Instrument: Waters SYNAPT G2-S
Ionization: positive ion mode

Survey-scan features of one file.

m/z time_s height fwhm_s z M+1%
196.097 111 7.1e3 21 - -
253.117 111 6.5e3 21 - -
255.085 111 6.4e3 21 - -
229.118 111 6.4e3 17 - -
218.081 111 5.0e3 34 - -
192.102 111 4.9e3 29 - -
208.097 111 3.4e3 41 - -
178.087 111 3.2e3 29 - -
178.050 111 3.0e3 22 - -
197.080 111 3.0e3 43 - -
151.087 111 2.8e3 17 - -
234.077 111 2.5e3 25 - -
253.068 111 2.5e3 41 - -
297.094 111 2.3e3 17 - -
181.073 116 1.7e6 12 - -
188.071 116 9.9e5 12 - -
275.111 116 8.4e5 24 1 9
146.061 116 4.3e5 16 - -
144.081 116 1.6e5 34 - -
118.066 116 1.3e5 16 - -
205.098 116 1.2e5 21 - -
121.029 116 6.0e4 12 - -
247.129 116 4.5e4 12 - -
380.095 116 3.7e4 17 - -
399.126 116 3.4e4 16 1 19
132.081 116 2.3e4 16 - -
201.124 116 2.1e4 12 - -
195.113 116 1.7e4 12 - -
304.150 116 1.5e4 24 - -
115.055 116 1.5e4 37 - -
130.050 116 1.2e4 16 - -
303.095 116 1.2e4 21 - -
160.076 116 8.8e3 16 - -
183.077 116 8.7e3 41 - -
302.196 116 8.7e3 21 - -
255.135 116 8.4e3 12 - -
224.129 116 5.0e3 38 - -
286.141 116 4.8e3 12 - -
245.099 116 4.8e3 29 - -
269.112 116 3.4e3 24 - -
264.087 116 3.3e3 33 - -
156.078 116 3.0e3 16 - -
244.097 116 2.3e3 50 - -
382.112 116 2.1e3 29 - -
333.116 119 2.3e6 17 - -
319.136 119 1.9e6 12 1 11
151.040 119 9.9e4 12 - -
162.055 119 7.9e4 17 1 10
385.147 119 6.2e4 17 1 16
281.113 119 3.6e4 12 - -
103.040 119 1.9e4 33 - -
235.108 119 1.7e4 12 - -
163.040 119 1.7e4 21 - -
423.090 119 1.5e4 21 - -
123.045 119 1.1e4 29 - -
166.086 119 1.1e4 41 - -
150.056 119 7.6e3 24 - -
176.071 119 6.0e3 17 - -
267.134 119 6.0e3 21 - -
339.071 119 5.9e3 17 - -
190.087 119 5.9e3 25 - -
381.079 119 5.2e3 33 - -
223.094 119 5.1e3 21 - -
238.107 119 4.2e3 25 - -
355.099 119 4.2e3 29 - -
367.100 119 3.5e3 29 - -
341.121 119 3.2e3 12 - -
165.092 119 2.4e3 38 - -
246.075 119 2.3e3 36 - -
169.050 119 2.3e3 29 - -
370.113 119 2.3e3 21 - -
338.087 123 4.6e4 17 - -
362.085 123 3.9e4 17 - -
317.120 123 2.4e4 16 - -
197.129 123 1.3e4 16 - -
337.053 123 1.2e4 33 - -
209.129 123 9.6e3 21 - -
134.097 123 8.7e3 38 - -
387.162 123 8.7e3 24 - -
210.113 123 8.3e3 21 - -
149.060 123 8.2e3 24 - -
147.044 123 7.7e3 21 - -
153.055 123 7.2e3 16 - -
194.081 123 6.3e3 24 - -
425.142 123 5.7e3 29 - -
180.102 123 5.3e3 37 - -
236.092 123 4.2e3 25 - -
237.074 123 4.1e3 58 - -
193.049 123 3.9e3 41 - -
403.157 123 3.8e3 29 - -
327.141 123 3.5e3 21 - -
211.108 123 2.9e3 41 - -
215.089 123 2.8e3 24 - -
439.122 123 2.7e3 38 - -
252.086 123 2.5e3 37 - -
289.126 123 2.4e3 33 - -
252.123 123 2.2e3 25 - -
276.086 123 2.2e3 24 - -
306.136 123 2.1e3 55 - -
393.079 128 1.7e4 21 - -
177.055 128 1.7e4 33 1 13
279.143 128 1.1e4 17 - -
232.097 128 5.1e3 26 - -
427.157 128 4.9e3 38 - -
195.065 128 4.2e3 29 - -
192.066 128 4.0e3 33 - -
443.188 128 3.9e3 46 - -
254.102 128 3.5e3 33 - -
207.123 128 3.0e3 41 - -
407.095 128 2.9e3 17 - -
156.102 128 2.5e3 46 - -
272.092 128 2.1e3 29 - -
407.189 131 7.4e5 24 - -
133.086 131 6.2e4 17 - -
395.094 131 5.9e4 22 - -
177.112 131 4.7e4 17 - -
219.064 131 2.4e4 22 - -
427.193 131 1.9e4 38 - -
439.156 131 1.6e4 26 1 21
134.061 131 1.3e4 26 - -
221.138 131 1.3e4 21 - -
283.175 131 1.1e4 22 - -
263.102 131 1.0e4 34 - -
133.102 131 9.2e3 17 - -
137.060 131 8.0e3 24 - -
379.099 131 6.1e3 29 - -
179.071 131 5.8e3 26 - -
255.102 131 5.6e3 26 - -
423.126 131 4.9e3 26 - -
443.152 131 4.2e3 26 - -
119.086 131 4.0e3 17 - -
429.172 131 3.4e3 34 - -
181.086 131 3.3e3 26 - -
207.100 131 3.1e3 63 - -
249.075 131 2.9e3 62 - -
135.081 131 2.4e3 54 - -
235.059 131 2.2e3 26 - -
130.051 136 1.3e6 14 - -
118.066 136 2.6e5 14 1 8
437.236 136 2.5e5 17 1 17
248.092 136 2.3e5 14 - -
136.077 136 1.8e5 22 - -
129.067 136 1.7e5 14 - -
147.077 136 8.6e4 29 - -
415.254 136 4.3e4 17 - -
219.113 136 4.0e4 26 - -
220.097 136 2.7e4 17 - -
340.103 136 1.6e4 21 - -
344.207 136 1.4e4 41 - -
453.210 136 1.3e4 17 - -
152.071 136 1.1e4 22 - -
164.071 136 1.0e4 17 - -
123.045 136 9.8e3 17 - -
202.086 136 5.3e3 24 - -
300.181 136 5.2e3 24 - -
145.029 136 2.9e3 33 - -
451.215 140 3.3e6 21 - -
429.233 140 2.8e5 29 - -
467.189 140 2.1e5 21 1 17
397.110 140 2.4e4 17 - -
383.131 140 2.2e4 26 1 18
283.115 140 2.1e4 17 - -
243.134 140 2.0e4 21 - -
221.079 140 1.3e4 17 - -
235.118 140 1.1e4 38 - -
241.105 140 7.2e3 46 - -
218.013 140 6.6e3 12 - -
395.132 140 5.7e3 17 - -
441.172 140 4.9e3 36 1 27
359.132 140 3.3e3 36 - -
251.139 140 3.1e3 38 - -
326.196 140 2.8e3 33 - -
149.097 140 2.8e3 58 - -
209.080 140 2.1e3 36 - -
449.106 140 2.1e3 29 - -
419.095 140 2.0e3 61 - -
425.178 145 9.2e3 21 - -
316.213 145 7.6e3 21 - -
281.100 145 5.9e3 16 - -
309.190 145 5.9e3 29 - -
223.095 145 5.0e3 24 - -
285.130 145 2.8e3 38 - -
311.146 145 2.8e3 53 - -
371.132 145 2.6e3 41 - -
353.082 145 2.5e3 21 - -
367.136 149 2.9e4 17 - -
302.196 149 2.0e4 17 - -
391.100 149 2.0e4 29 - -
381.116 149 1.2e4 17 - -
191.105 149 6.7e3 17 - -
161.060 149 2.5e3 41 - -
249.114 149 2.3e3 38 - -
135.044 152 1.1e5 16 - -
369.152 152 5.8e4 16 - -
225.110 152 4.1e4 16 - -
239.089 152 3.7e4 16 - -
146.061 152 1.1e4 16 - -
107.050 152 8.0e3 16 - -
263.091 152 6.9e3 21 - -
196.096 152 5.2e3 24 - -
269.136 152 4.0e3 21 - -
309.132 152 3.7e3 33 - -
276.084 152 3.3e3 12 - -
251.126 152 3.0e3 33 - -
203.071 152 2.9e3 38 - -
193.121 152 2.6e3 34 - -
211.145 157 3.5e4 17 - -
266.102 157 1.0e4 29 - -
387.126 157 8.6e3 17 - -
328.212 157 8.5e3 29 1 24
177.128 157 5.6e3 20 - -
297.146 157 2.2e3 41 - -
307.079 161 9.7e4 17 - -
199.022 161 3.9e4 17 - -
374.085 161 2.7e4 13 - -
235.170 161 1.7e4 12 1 12
373.147 161 3.4e3 38 - -
163.007 161 3.1e3 20 - -
147.984 161 3.0e3 20 - -
121.065 161 2.8e3 22 - -
147.081 161 2.4e3 58 - -
236.092 161 2.2e3 12 - -
121.029 165 8.8e5 13 - -
232.986 165 5.6e4 17 - -
153.055 165 8.3e3 22 - -
193.086 165 7.3e3 20 - -
151.076 165 7.1e3 17 - -
109.065 165 6.6e3 22 - -
206.080 165 5.8e3 17 - -
290.100 165 3.9e3 37 - -
153.029 165 2.5e3 13 - -
397.110 169 2.0e4 16 - -
221.079 169 9.7e3 17 - -
226.969 169 8.5e3 20 - -
429.211 169 6.8e3 24 - -
163.076 169 4.7e3 20 - -
249.110 169 4.5e3 37 - -
345.211 169 2.4e3 17 - -
399.126 174 2.1e4 16 - -
293.061 174 1.4e4 20 - -
223.095 174 7.9e3 16 - -
471.220 174 7.9e3 16 - -
230.078 174 4.4e3 16 - -
227.126 174 4.3e3 34 - -
407.095 174 3.6e3 29 - -
113.987 174 3.5e3 32 - -
451.194 177 1.9e4 17 1 25
239.090 177 1.1e4 20 - -
217.159 177 5.0e3 20 - -
225.110 177 4.0e3 33 - -
411.201 177 3.8e3 29 - -
120.082 177 3.3e3 20 - -
437.235 177 2.7e3 17 - -
265.105 177 2.1e3 24 - -
197.080 177 2.1e3 29 - -
304.155 181 1.1e4 37 1 21
209.080 181 8.3e3 15 - -
453.209 181 5.3e3 37 1 26
123.081 181 4.7e3 15 - -
345.152 181 4.3e3 15 - -
521.235 181 4.1e3 24 - -
191.070 186 6.3e4 20 - -
272.185 186 3.9e4 15 - -
393.115 186 3.1e4 17 - -
330.228 186 2.7e4 17 - -
288.084 186 1.8e4 20 - -
217.084 186 7.9e3 25 - -
163.076 186 7.1e3 20 - -
267.120 186 6.9e3 17 - -
177.091 186 5.4e3 25 - -
346.222 186 5.1e3 25 - -
365.119 186 3.8e3 21 - -
260.089 186 3.3e3 17 - -
295.188 186 2.3e3 25 - -
133.065 186 2.2e3 17 - -
284.185 189 2.3e4 17 1 15
463.157 189 1.5e4 20 1 21
369.152 189 1.1e4 17 1 19
449.177 189 1.1e4 17 - -
291.131 189 8.6e3 13 - -
427.157 189 4.8e3 29 1 23
247.133 189 3.5e3 21 - -
300.088 194 6.1e3 12 - -
387.161 194 4.6e3 17 - -
341.178 194 4.2e3 20 - -
199.022 194 3.9e3 17 - -
287.146 194 2.5e3 20 - -
345.152 198 5.6e4 17 1 15
336.144 198 5.7e3 13 - -
305.186 198 4.8e3 17 - -
473.199 198 2.7e3 32 - -
273.167 198 2.1e3 17 - -
180.102 198 2.1e3 17 - -
203.071 202 1.3e4 15 - -
450.177 202 4.7e3 15 - -
407.094 202 4.5e3 33 - -
455.224 202 4.1e3 45 - -
332.243 202 4.0e3 25 - -
239.126 202 2.8e3 37 - -
221.079 206 2.0e4 17 - -
181.087 206 9.9e3 25 - -
237.044 206 8.9e3 28 - -
411.199 206 7.2e3 17 - -
302.196 206 5.8e3 17 - -
135.081 206 5.7e3 17 - -
367.136 206 4.1e3 45 - -
462.232 206 3.9e3 25 1 29
349.090 209 1.8e4 15 - -
385.147 209 9.0e3 24 - -
225.110 209 6.0e3 15 - -
471.220 209 4.7e3 15 1 26
391.100 209 4.3e3 15 - -
267.122 214 6.1e3 17 - -
469.204 214 5.2e3 17 - -
407.167 214 3.8e3 17 - -
383.131 218 4.9e4 12 1 16
130.066 218 1.7e4 24 - -
483.146 218 1.5e4 25 1 22
207.101 218 5.1e3 17 - -
421.147 218 4.9e3 17 - -
477.136 218 3.8e3 37 - -
497.127 218 2.9e3 17 - -
307.116 218 2.5e3 28 - -
131.050 222 9.6e4 17 - -
449.141 222 1.8e4 28 - -
118.066 222 6.1e3 17 - -
301.162 222 3.5e3 21 - -
425.177 226 8.7e3 20 - -
481.131 226 5.7e3 17 1 25
425.143 226 3.8e3 17 - -
263.089 226 2.8e3 17 - -
269.136 226 2.7e3 32 - -
407.132 226 2.4e3 20 - -
176.986 231 1.5e4 24 - -
237.956 231 1.2e4 12 - -
185.115 231 8.4e3 15 - -
121.029 231 5.7e3 15 - -
241.069 231 3.3e3 12 - -
251.126 231 2.7e3 20 - -
461.105 234 2.2e3 12 - -
451.193 238 4.0e3 15 - -
331.172 238 2.3e3 33 - -
509.162 242 1.4e4 20 - -
265.105 242 5.7e3 20 1 16
397.147 242 3.7e3 20 - -
139.007 242 2.5e3 25 - -
133.065 242 2.4e3 20 - -
286.201 246 4.9e3 28 1 25
211.094 246 4.2e3 21 - -
306.136 246 4.1e3 25 - -
233.077 246 3.3e3 21 1 25
409.110 246 3.1e3 28 - -
409.146 246 3.0e3 24 - -
369.152 251 2.1e6 17 1 15
311.149 251 1.2e5 17 - -
385.121 251 3.3e4 25 - -
135.117 251 3.3e4 17 - -
193.121 251 2.8e4 17 - -
107.086 251 2.1e4 17 - -
184.057 251 1.7e4 25 - -
247.133 251 1.5e4 17 - -
283.154 251 1.3e4 20 - -
275.128 251 1.2e4 32 - -
249.149 251 5.9e3 25 - -
231.138 251 5.9e3 17 - -
118.066 251 5.2e3 17 - -
105.070 251 4.4e3 17 - -
403.090 251 3.9e3 25 - -
219.138 251 3.7e3 28 - -
263.068 251 3.7e3 25 - -
409.184 251 3.5e3 24 - -
199.022 251 3.5e3 17 - -
145.102 251 3.1e3 17 - -
141.019 251 3.0e3 24 - -
163.112 251 2.9e3 32 - -
147.118 251 2.7e3 20 - -
201.128 251 2.7e3 28 - -
133.102 251 2.6e3 17 - -
143.086 251 2.6e3 17 - -
223.133 251 2.5e3 28 - -
303.196 251 2.4e3 20 - -
159.117 251 2.4e3 17 - -
119.086 251 2.2e3 17 - -
165.128 251 2.1e3 32 - -
128.063 251 2.0e3 20 - -
293.147 254 3.7e5 13 1 12
271.165 254 1.2e5 13 - -
429.173 254 5.0e4 12 1 17
130.050 254 2.2e4 13 - -
254.139 254 1.5e4 13 - -
129.067 254 1.0e4 13 - -
125.097 254 8.5e3 13 - -
505.240 254 5.2e3 17 - -
253.155 254 4.1e3 25 - -
435.126 254 3.0e3 40 - -
467.188 254 2.7e3 17 - -
355.173 254 2.3e3 24 - -
149.133 254 2.1e3 24 - -
328.212 263 4.5e3 12 - -
445.148 263 4.0e3 28 - -
